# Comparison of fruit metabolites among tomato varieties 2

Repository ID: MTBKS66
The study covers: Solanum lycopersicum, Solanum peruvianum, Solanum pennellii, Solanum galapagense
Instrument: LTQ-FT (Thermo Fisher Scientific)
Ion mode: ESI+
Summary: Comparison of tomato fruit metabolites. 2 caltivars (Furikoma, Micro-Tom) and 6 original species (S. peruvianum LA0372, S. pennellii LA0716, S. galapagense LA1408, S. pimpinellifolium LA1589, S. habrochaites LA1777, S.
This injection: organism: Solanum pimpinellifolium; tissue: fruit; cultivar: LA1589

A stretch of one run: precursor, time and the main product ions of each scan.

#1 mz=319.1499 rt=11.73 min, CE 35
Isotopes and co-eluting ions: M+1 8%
|| Mass || relative abundance ||
|| 188.1313 || 100 ||
|| 170.0254 || 14 ||
|| 301.1178 || 7 ||
|| 273.1997 || 6 ||
|| 313.0766 || 4 ||
|| 261.0407 || 4 ||
|| 168.9734 || 2 ||

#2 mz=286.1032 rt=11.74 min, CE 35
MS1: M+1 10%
|| Mass || relative abundance ||
|| 123.9523 || 100 ||
|| 240.1054 || 32 ||
|| 152.1168 || 32 ||
|| 267.9829 || 17 ||
|| 154.1811 || 12 ||
|| 153.1177 || 10 ||
|| 242.0429 || 8 ||
|| 277.1853 || 3 ||
|| 243.2823 || 3 ||
|| 225.2595 || 2 ||

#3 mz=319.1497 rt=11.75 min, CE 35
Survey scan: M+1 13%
|| Mass || relative abundance ||
|| 132.1058 || 100 ||
|| 188.0870 || 3 ||

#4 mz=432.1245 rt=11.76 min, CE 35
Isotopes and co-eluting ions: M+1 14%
|| Mass || relative abundance ||
|| 317.1111 || 100 ||
|| 300.2839 || 40 ||
|| 414.1237 || 30 ||
|| 270.1990 || 27 ||
|| 149.0553 || 26 ||
|| 369.8432 || 20 ||
|| 361.3030 || 18 ||
|| 188.1694 || 15 ||
|| 397.0982 || 14 ||
|| 156.9602 || 13 ||

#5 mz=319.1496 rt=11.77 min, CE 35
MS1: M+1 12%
|| Mass || relative abundance ||
|| 132.0909 || 100 ||
|| 188.0904 || 4 ||

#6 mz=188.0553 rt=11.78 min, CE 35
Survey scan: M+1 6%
|| Mass || relative abundance ||
|| 170.0317 || 100 ||

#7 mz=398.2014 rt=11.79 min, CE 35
|| Mass || relative abundance ||
|| 132.0645 || 100 ||

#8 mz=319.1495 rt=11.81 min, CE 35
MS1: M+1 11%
|| Mass || relative abundance ||
|| 132.1156 || 100 ||
|| 188.1107 || 3 ||

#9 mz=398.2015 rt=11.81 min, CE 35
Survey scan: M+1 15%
|| Mass || relative abundance ||
|| 380.3189 || 100 ||
|| 345.3448 || 97 ||
|| 310.0839 || 77 ||
|| 235.9301 || 75 ||
|| 251.1750 || 65 ||
|| 364.9388 || 45 ||
|| 267.1298 || 39 ||
|| 152.0283 || 36 ||
|| 349.3828 || 34 ||
|| 174.0963 || 25 ||

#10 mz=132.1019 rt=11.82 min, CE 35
|| Mass || relative abundance ||
|| 86.0969 || 100 ||

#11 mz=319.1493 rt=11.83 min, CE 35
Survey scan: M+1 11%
|| Mass || relative abundance ||
|| 132.1416 || 100 ||
|| 188.0109 || 4 ||

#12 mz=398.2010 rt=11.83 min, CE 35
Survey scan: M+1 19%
|| Mass || relative abundance ||
|| 132.1173 || 100 ||
